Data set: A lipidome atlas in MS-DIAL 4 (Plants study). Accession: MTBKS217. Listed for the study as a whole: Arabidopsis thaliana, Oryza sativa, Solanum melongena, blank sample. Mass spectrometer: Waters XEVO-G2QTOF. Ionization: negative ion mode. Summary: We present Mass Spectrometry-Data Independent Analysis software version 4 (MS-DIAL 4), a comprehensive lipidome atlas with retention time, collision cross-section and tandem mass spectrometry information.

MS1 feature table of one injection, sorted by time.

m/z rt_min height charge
178.842 0.06 2.1e3 -
180.840 0.09 9.8e2 -
219.845 0.10 1.1e3 -
219.847 0.15 1.2e3 -
146.966 0.22 1.2e3 -
146.964 0.23 8.4e2 -
610.149 0.24 1.0e3 1
912.501 0.24 4.1e3 1
387.115 0.24 1.1e3 -
341.111 0.25 2.4e3 -
609.151 0.25 3.0e3 -
158.979 0.25 1.8e3 -
387.119 0.25 1.0e3 -
128.959 0.26 2.2e3 -
471.151 0.26 1.0e3 -
134.047 0.26 5.8e3 1
243.062 0.26 1.1e3 -
162.940 0.27 1.6e3 -
142.999 0.29 7.4e3 -
347.028 0.29 6.9e3 1
112.988 0.29 5.9e3 1
477.106 0.29 2.1e3 -
219.052 0.29 1.9e3 -
145.014 0.29 1.4e3 -
111.009 0.29 1.2e3 -
173.009 0.30 2.3e4 1
129.019 0.30 2.4e3 -
175.022 0.30 1.7e3 -
100.933 0.32 2.9e3 -
255.029 0.32 2.2e3 -
236.004 0.32 1.5e3 -
208.987 0.32 1.2e3 -
257.026 0.32 9.1e2 -
226.996 0.33 2.0e3 -
625.145 0.33 1.5e3 -
353.089 0.35 5.0e3 -
351.074 0.35 4.3e3 1
191.056 0.35 9.0e2 -
354.091 0.37 1.1e3 -
144.924 0.37 8.8e2 -
206.973 0.41 1.7e3 -
190.930 0.41 1.1e3 -
146.939 0.41 9.7e2 -
178.977 0.42 1.2e3 -
180.840 0.44 1.2e3 -
178.842 0.45 2.5e3 -
221.844 0.50 8.4e2 -
178.844 0.53 1.9e3 -
158.976 0.55 1.2e3 -
219.846 0.55 1.1e3 -
219.848 0.61 8.3e2 -
219.846 0.71 1.4e3 -
351.075 0.74 1.2e3 1
577.284 0.74 1.0e3 -
180.837 0.75 8.7e2 -
623.296 0.75 1.7e3 -
176.844 0.76 1.7e3 -
221.843 0.76 8.4e2 -
693.337 0.79 9.9e2 1
219.848 0.87 1.2e3 -
780.287 0.89 9.0e2 -
682.296 0.90 3.7e3 1
665.305 0.91 1.3e4 1
655.277 0.91 2.3e3 1
619.301 0.91 1.8e3 1
779.281 0.93 1.5e3 -
657.281 0.96 8.3e2 -
257.822 0.98 8.7e2 -
219.846 0.99 1.6e3 -
351.075 0.99 8.3e2 -
531.284 1.02 4.3e3 -
532.287 1.03 1.3e3 -
257.820 1.03 9.3e2 -
577.272 1.05 1.2e3 -
353.085 1.08 9.6e2 -
180.841 1.17 1.0e3 -
789.355 1.23 1.3e3 1
837.349 1.23 8.3e2 -
721.368 1.24 3.1e4 1
711.340 1.24 4.9e3 1
835.347 1.24 3.2e3 -
675.362 1.24 2.8e3 1
759.397 1.24 1.3e3 -
760.388 1.24 8.8e2 -
793.293 1.25 8.3e2 -
738.359 1.26 6.9e3 1
562.319 1.26 3.4e3 1
775.288 1.26 1.2e3 1
836.351 1.27 1.9e3 -
595.288 1.29 9.8e2 1
474.265 1.32 3.4e3 1
219.848 1.32 1.3e3 -
257.818 1.32 8.7e2 -
219.846 1.34 1.3e3 -
257.821 1.36 9.4e2 -
180.840 1.37 1.3e3 -
507.276 1.42 2.3e3 1
219.845 1.43 1.2e3 -
481.260 1.47 1.4e4 1
221.844 1.48 8.6e2 -
576.307 1.50 3.1e3 1
559.316 1.51 1.3e4 1
673.295 1.51 1.3e3 1
551.278 1.51 1.3e3 -
550.290 1.51 9.5e2 -
513.309 1.51 8.5e2 1
555.289 1.52 1.8e3 1
551.287 1.52 1.1e3 -
723.385 1.53 4.9e3 1
519.285 1.53 3.1e3 -
520.278 1.53 1.0e3 -
564.334 1.55 1.6e4 1
447.254 1.57 1.8e3 1
483.276 1.61 1.3e4 1
476.281 1.62 1.5e4 1
255.821 1.63 1.0e3 -
666.065 1.64 1.4e3 1
667.064 1.68 8.8e2 1
699.384 1.73 3.5e3 1
689.357 1.73 8.8e2 -
219.846 1.77 1.3e3 -
339.205 1.77 9.4e2 -
257.820 1.78 9.9e2 -
561.331 1.80 1.8e3 1
485.286 1.81 1.4e4 1
180.839 1.84 1.1e3 -
540.334 1.85 1.2e3 1
725.402 1.87 9.6e2 -
144.924 1.88 1.2e3 -
566.351 1.89 5.3e3 1
197.808 1.91 8.4e2 -
567.360 1.92 1.1e3 -
180.842 1.92 1.2e3 -
257.821 1.92 1.0e3 -
452.283 1.93 8.4e2 1
591.343 1.97 9.6e3 1
608.332 1.97 2.3e3 -
705.322 1.97 1.7e3 1
725.413 1.97 9.2e2 1
581.313 1.98 2.4e3 1
257.820 2.01 1.0e3 -
221.841 2.02 9.2e2 -
547.316 2.03 3.1e3 1
257.821 2.08 8.4e2 -
219.847 2.10 1.1e3 -
610.376 2.14 1.8e4 1
600.351 2.14 1.1e3 1
493.298 2.15 1.9e3 1
219.845 2.25 1.2e3 -
257.822 2.26 8.9e2 -
180.841 2.27 9.8e2 -
660.429 2.29 1.4e3 1
255.824 2.31 1.1e3 -
219.847 2.31 1.2e3 -
867.424 2.34 1.1e3 1
753.448 2.35 3.5e3 1
676.426 2.35 9.6e2 -
743.416 2.35 1.4e3 1
180.840 2.38 1.2e3 -
378.150 2.39 1.9e3 1
396.119 2.39 1.3e3 -
257.820 2.39 8.8e2 -
277.218 2.40 2.6e4 1
100.933 2.40 3.9e3 -
377.145 2.40 2.2e3 -
438.061 2.40 1.2e3 -
440.055 2.40 1.0e3 -
406.146 2.41 9.4e2 -
765.442 2.41 9.3e2 1
645.419 2.44 7.1e3 1
662.410 2.45 9.9e2 -
635.391 2.45 1.7e3 -
637.399 2.45 1.2e3 -
636.421 2.47 1.8e3 1
109.041 2.48 1.5e3 -
257.821 2.53 8.9e2 -
652.421 2.55 9.7e2 -
636.392 2.55 9.1e2 -
575.345 2.55 1.9e3 1
646.421 2.57 2.1e3 1
635.390 2.57 1.5e3 -
219.846 2.62 8.4e2 -
784.480 2.64 2.4e3 1
851.520 2.64 9.0e2 -
255.821 2.67 1.0e3 -
279.234 2.69 1.4e4 1
823.489 2.69 2.0e3 1
379.159 2.69 1.1e3 -
797.464 2.69 1.1e3 -
101.934 2.69 1.0e3 -
807.491 2.70 2.4e3 1
813.456 2.70 9.7e2 1
1013.570 2.72 2.1e3 -
645.419 2.72 2.0e3 1
997.578 2.72 1.8e3 1
967.564 2.73 1.5e3 1
1014.575 2.75 1.4e3 -
997.573 2.78 9.8e2 -
760.482 2.80 2.7e3 1
918.573 2.81 2.0e3 1
219.846 2.84 8.9e2 -
561.384 2.87 1.1e3 -
830.527 2.87 9.7e2 -
831.520 2.87 8.7e2 -
255.823 2.89 9.2e2 -
144.923 2.91 9.2e2 -
255.233 2.92 7.6e3 1
158.975 2.92 3.6e3 -
176.843 2.92 1.4e3 -
356.166 2.92 1.3e3 -
180.840 2.92 1.1e3 -
219.846 2.92 9.1e2 -
856.541 2.92 2.4e3 1
355.161 2.92 1.6e3 -
843.493 2.97 1.0e3 -
932.591 2.98 9.6e2 1
851.521 2.98 6.3e3 1
841.494 2.98 2.4e3 1
965.501 2.98 1.9e3 1
868.509 2.98 1.7e3 1
805.517 2.98 1.5e3 1
835.526 3.00 6.6e3 1
809.459 3.00 1.9e3 1
950.502 3.00 1.2e3 -
842.495 3.00 9.5e2 -
825.497 3.01 2.4e3 1
949.502 3.01 1.7e3 1
281.249 3.02 2.2e3 1
833.510 3.02 1.0e3 -
844.539 3.03 3.7e3 1
605.410 3.03 1.3e3 -
946.604 3.05 1.6e3 -
946.618 3.08 1.1e3 -
810.533 3.09 1.5e3 -
842.562 3.11 1.8e3 1
858.556 3.11 1.1e4 1
593.409 3.16 6.8e3 1
835.537 3.16 2.2e3 -
820.537 3.17 2.7e3 1
835.524 3.17 1.7e3 -
583.379 3.17 1.5e3 1
619.425 3.20 2.4e4 1
609.395 3.20 4.5e3 1
811.477 3.20 1.8e3 -
636.415 3.21 1.4e3 1
786.530 3.24 8.3e2 -
837.487 3.25 1.1e5 1
834.554 3.25 6.9e3 1
818.560 3.25 1.4e3 1
905.476 3.25 8.6e2 1
935.456 3.27 1.9e3 1
763.466 3.28 3.1e3 1
853.493 3.28 1.7e3 1
607.423 3.29 3.6e3 1
953.552 3.31 6.4e4 1
1067.533 3.31 5.7e3 1
970.542 3.31 4.0e3 1
992.574 3.31 1.0e3 -
907.541 3.31 9.4e2 1
943.524 3.32 4.1e3 1
1021.543 3.32 1.8e3 -
1005.518 3.32 1.6e3 1
967.570 3.32 1.3e3 -
991.571 3.32 9.2e2 -
619.426 3.33 1.4e4 1
787.471 3.33 3.5e3 1
609.395 3.33 2.2e3 1
636.417 3.33 1.1e3 -
736.496 3.36 5.7e3 1
813.491 3.37 5.4e3 1
178.842 3.37 2.1e3 -
804.481 3.37 8.9e2 -
283.265 3.38 4.4e3 1
765.477 3.38 3.4e3 1
824.545 3.38 2.6e3 1
1143.641 3.39 2.1e3 1
824.553 3.39 2.0e3 1
829.489 3.39 1.2e3 -
848.570 3.39 1.2e3 1
777.481 3.40 2.7e3 1
967.568 3.41 5.3e3 -
638.429 3.41 1.5e3 -
739.453 3.41 1.4e3 -
740.464 3.41 1.2e3 -
621.440 3.42 2.6e4 1
801.488 3.42 2.4e3 1
969.558 3.42 1.4e3 -
613.412 3.42 1.2e3 -
612.417 3.42 9.9e2 -
839.502 3.44 6.0e4 1
855.507 3.46 7.7e3 1
955.566 3.49 3.5e4 1
765.483 3.49 8.3e3 -
789.486 3.49 5.2e3 1
945.540 3.49 2.6e3 -
848.573 3.49 1.1e3 -
958.580 3.50 1.5e3 -
738.510 3.51 1.4e4 -
796.513 3.51 3.4e3 -
865.520 3.51 2.3e3 -
800.545 3.51 1.6e3 -
809.491 3.53 2.9e3 -
767.489 3.53 1.4e3 -
782.472 3.53 1.4e3 -
783.468 3.53 1.3e3 -
835.525 3.53 1.0e3 -
791.498 3.57 3.5e5 1
981.583 3.57 2.8e5 1
815.501 3.57 1.7e5 -
995.599 3.57 1.0e4 1
818.509 3.57 1.0e4 -
905.474 3.57 7.3e3 1
998.580 3.57 1.1e3 1
741.474 3.60 7.7e4 1
831.507 3.60 1.2e4 1
822.533 3.60 6.3e3 -
839.434 3.60 1.9e3 -
1574.005 3.60 1.0e3 -
931.568 3.63 3.0e3 -
355.323 3.63 1.2e3 -
744.495 3.67 4.6e4 -
957.584 3.67 7.1e3 1
843.418 3.67 5.3e3 -
806.517 3.67 4.9e3 1
830.518 3.67 2.4e3 -
707.470 3.69 8.7e3 1
829.528 3.69 3.8e3 -
717.473 3.69 1.0e3 -
817.519 3.72 9.6e4 1
769.509 3.72 2.4e3 -
779.503 3.72 1.1e3 -
793.516 3.74 6.6e4 1
983.600 3.74 3.5e4 -
985.608 3.74 7.8e3 -
1562.022 3.74 2.8e3 -
824.549 3.77 4.9e4 1
833.524 3.77 3.0e4 -
819.531 3.81 8.1e5 1
1594.068 3.81 3.1e4 1
760.554 3.81 1.4e4 1
1518.019 3.81 2.8e3 -
1599.089 3.81 1.5e3 1
811.503 3.81 1.2e3 -
745.507 3.84 6.0e4 1
736.497 3.84 1.9e4 -
1460.054 3.84 5.6e3 -
1492.016 3.84 5.3e3 1
683.468 3.84 4.7e3 1
1523.043 3.84 2.9e3 -
809.509 3.84 2.8e3 -
859.541 3.84 2.5e3 1
844.538 3.88 7.1e3 -
845.429 3.88 2.9e3 -
847.531 3.88 8.7e2 -
959.600 3.91 1.0e5 -
719.491 3.91 4.8e4 1
769.514 3.91 3.4e3 1
973.616 3.91 3.2e3 -
800.549 3.94 5.6e4 1
795.529 3.94 2.4e4 1
985.617 3.94 1.2e4 -
1470.021 3.94 1.6e3 -
808.537 3.94 1.2e3 -
809.543 3.94 1.0e3 -
1472.044 3.94 1.0e3 -
826.565 3.98 9.5e4 1
1504.073 3.98 1.1e3 -
821.546 4.01 9.0e4 1
712.496 4.01 2.6e4 1
1498.051 4.01 9.8e3 -
723.512 4.01 5.0e3 -
1444.021 4.01 2.4e3 -
1489.035 4.01 2.2e3 -
813.524 4.01 1.1e3 -
738.511 4.04 6.1e4 1
685.484 4.04 1.3e4 1
845.550 4.04 1.1e4 1
838.536 4.04 2.8e3 -
1462.049 4.04 1.7e3 -
747.522 4.07 2.7e4 1
861.555 4.07 6.1e3 -
814.564 4.07 1.5e3 -
733.512 4.07 1.3e3 -
1496.046 4.07 1.2e3 1
999.634 4.07 1.1e3 -
767.543 4.07 9.4e2 -
961.614 4.11 3.9e4 1
735.523 4.11 1.4e3 -
772.531 4.11 8.6e2 -
802.564 4.14 1.4e5 1
1560.130 4.14 6.4e3 1
816.577 4.14 2.6e3 -
773.537 4.18 4.0e3 1
786.562 4.18 1.6e3 -
787.529 4.18 1.5e3 -
1556.113 4.18 1.2e3 -
836.562 4.18 8.6e2 -
797.546 4.20 3.1e4 1
821.548 4.20 4.9e3 1
1473.073 4.20 1.5e3 1
